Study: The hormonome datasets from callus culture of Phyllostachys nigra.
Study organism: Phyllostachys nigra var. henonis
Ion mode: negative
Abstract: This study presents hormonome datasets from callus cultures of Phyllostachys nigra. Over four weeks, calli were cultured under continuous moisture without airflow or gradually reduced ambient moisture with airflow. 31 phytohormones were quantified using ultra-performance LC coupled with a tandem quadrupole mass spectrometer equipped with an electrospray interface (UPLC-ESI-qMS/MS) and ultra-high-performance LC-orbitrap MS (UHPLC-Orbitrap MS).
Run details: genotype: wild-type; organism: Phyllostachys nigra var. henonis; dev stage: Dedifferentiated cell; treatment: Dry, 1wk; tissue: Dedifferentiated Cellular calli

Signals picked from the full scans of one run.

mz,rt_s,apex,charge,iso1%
291.135,410,7.9e3,-,-
291.196,410,1.8e3,-,-
289.113,411,2.5e3,-,-
291.096,413,5.9e5,-,-
289.130,413,1.9e5,-,-
289.179,414,4.7e3,-,-
291.137,415,5.2e3,-,-
291.162,415,1.4e3,-,-
289.183,416,5.4e3,-,-
289.144,416,1.9e3,-,-
289.104,417,7.9e3,-,-
291.128,417,2.6e3,-,-
289.049,418,3.2e3,-,-
290.988,420,2.1e3,-,-
291.072,422,3.1e3,-,-
291.171,422,2.4e4,-,-
289.166,423,1.4e6,-,-
291.160,424,1.3e3,-,-
291.109,426,2.5e4,-,-
289.092,426,3.4e5,-,-
291.073,428,1.7e3,-,-
289.084,428,1.2e4,-,-
290.988,430,1.4e3,-,-
291.136,430,5.9e3,-,-
289.062,431,1.8e4,-,-
291.145,433,2.5e5,-,-
289.166,435,2.5e6,-,-
291.171,435,4.3e4,-,-
291.136,436,6.4e3,-,-
291.126,437,1.4e3,-,-
289.069,439,6.3e3,-,-
290.988,439,1.4e3,-,-
289.084,440,1.3e4,-,-
291.074,441,2.0e3,-,-
289.120,443,1.2e4,-,-
291.099,443,2.7e4,-,-
289.072,444,5.2e3,-,-
291.160,445,2.5e3,-,-
137.044,452,6.6e3,-,-
137.049,452,4.3e3,-,-
137.061,453,1.8e3,-,-
141.092,454,1.1e4,-,-
141.050,454,2.3e3,-,-
136.999,454,1.1e3,-,-
141.056,455,1.8e4,-,-
141.031,455,3.8e3,-,-
137.004,456,2.7e3,-,-
141.017,456,4.9e4,-,-
137.036,458,3.3e3,-,-
137.097,458,7.8e2,-,-
140.986,458,5.2e4,-,-
137.020,459,5.5e3,-,-
136.991,459,1.9e3,-,-
140.986,460,4.7e4,-,-
141.031,463,3.9e3,-,-
141.067,464,6.2e2,-,-
140.994,464,6.4e2,-,-
137.097,466,9.7e2,-,-
137.036,466,2.9e3,-,-
137.020,469,1.5e3,-,-
137.030,469,1.2e3,-,-
137.061,471,3.9e3,-,-
137.030,471,8.6e2,-,-
140.986,471,4.6e4,-,-
141.056,475,2.0e4,-,-
137.036,475,3.6e3,-,-
136.974,477,1.3e3,-,-
136.999,478,9.3e2,-,-
140.986,479,4.8e4,-,-
137.061,480,3.3e3,-,-
141.050,481,6.9e5,-,-
137.061,483,3.7e3,-,-
137.036,483,2.9e3,-,-
136.991,483,2.1e3,-,-
137.018,483,9.7e2,-,-
136.999,483,9.9e2,-,-
141.044,483,3.7e3,-,-
141.066,483,1.1e3,-,-
141.067,485,1.0e3,-,-
137.024,486,2.3e5,-,-
141.044,486,1.7e3,-,-
137.019,488,1.4e3,-,-
137.097,488,7.4e2,-,-
137.044,489,1.4e3,-,-
140.986,490,5.1e4,-,-
137.036,491,2.7e3,-,-
137.036,493,2.9e3,-,-
136.999,493,1.1e3,-,-
140.986,493,5.1e4,-,-
137.044,494,1.1e3,-,-
137.036,498,2.7e3,-,-
137.097,498,1.1e3,-,-
141.092,498,1.3e4,-,-
140.983,500,1.1e3,-,-
141.002,503,2.9e3,-,-
140.994,503,6.8e2,-,-
136.999,504,1.0e3,-,-
137.044,505,1.3e3,-,-
140.986,506,5.1e4,-,-
136.999,506,1.2e3,-,-
137.052,507,1.3e3,-,-
137.049,508,1.9e3,-,-
141.031,510,3.5e3,-,-
137.036,512,3.8e3,-,-
140.986,512,5.4e4,-,-
136.991,513,1.7e3,-,-
137.097,515,8.1e2,-,-
141.056,516,8.5e3,-,-
141.092,516,1.6e4,-,-
141.019,517,1.9e4,-,-
141.056,521,9.1e3,-,-
347.118,523,2.2e4,-,-
347.099,523,5.2e3,-,-
347.089,524,8.2e3,-,-
347.147,526,1.4e4,-,-
349.223,527,2.2e4,-,-
349.133,527,4.5e3,-,-
349.105,528,1.1e4,-,-
349.115,529,1.6e4,-,-
349.070,529,4.0e3,-,-
349.051,529,3.3e3,-,-
347.162,531,3.2e4,-,-
349.151,532,4.1e5,-,-
347.199,536,3.0e3,-,-
347.079,537,2.7e3,-,-
349.187,537,1.3e6,-,-
347.191,542,9.8e3,-,-
349.163,543,1.9e6,-,-
349.223,545,3.8e4,-,-
347.227,545,5.8e3,-,-
347.117,546,4.3e3,-,-
347.007,546,1.6e3,-,-
349.051,547,4.0e3,-,-
347.199,548,1.9e3,-,-
349.070,548,2.0e3,-,-
346.995,548,7.8e4,-,-
349.210,548,4.9e3,-,-
347.172,550,1.4e5,-,-
347.146,552,2.8e3,-,-
349.094,552,3.7e5,-,-
347.099,556,3.3e3,-,-
346.962,557,3.6e3,-,-
347.080,558,2.7e3,-,-
347.198,559,4.1e3,-,-
347.126,563,6.4e4,-,-
347.135,564,4.4e5,-,-
349.141,565,2.4e4,-,-
349.187,566,1.2e6,-,-
347.227,567,6.3e3,-,-
347.078,569,9.4e3,-,-
349.132,569,5.8e3,-,-
179.014,572,3.5e4,-,-
179.083,574,1.3e3,-,-
174.122,575,8.0e2,-,-
179.088,578,5.7e4,-,-
174.049,579,1.0e3,-,-
174.020,581,1.5e3,-,-
179.119,582,1.0e4,-,-
179.083,585,1.2e3,-,-
179.091,587,1.1e3,-,-
178.999,589,3.8e3,-,-
174.085,589,1.1e5,-,-
179.046,592,2.1e3,-,-
174.122,593,1.0e4,-,-
179.083,594,9.6e2,-,-
174.097,594,1.9e3,-,-
179.056,595,5.7e3,-,-
174.020,595,1.4e3,-,-
173.995,595,9.1e2,-,-
174.122,598,5.1e3,-,-
179.030,598,6.4e2,-,-
174.041,601,1.9e3,-,-
173.995,604,1.0e3,-,-
179.035,604,1.4e5,-,-
179.048,607,5.5e4,-,-
178.994,609,3.8e3,-,-
179.083,611,9.9e2,-,-
179.010,613,1.0e4,-,-
174.049,614,1.3e3,-,-
179.119,617,1.5e4,-,-
174.097,619,2.3e3,-,-
174.122,619,2.9e3,-,-
174.122,624,7.0e3,-,-
179.072,626,3.9e4,-,-
173.995,627,1.0e3,-,-
174.049,630,1.5e3,-,-
174.028,634,8.8e2,-,-
179.088,636,5.7e5,-,-
179.115,637,1.1e3,-,-
174.085,638,5.0e4,-,-
174.110,642,1.3e3,-,-
174.056,643,7.1e3,-,-
173.926,647,1.0e3,-,-
178.978,650,2.8e4,-,-
179.075,652,1.2e3,-,-
174.049,653,1.5e3,-,-
174.110,660,2.5e3,-,-
179.072,661,4.6e5,-,-
179.063,662,3.5e3,-,-
174.122,663,1.7e4,-,-
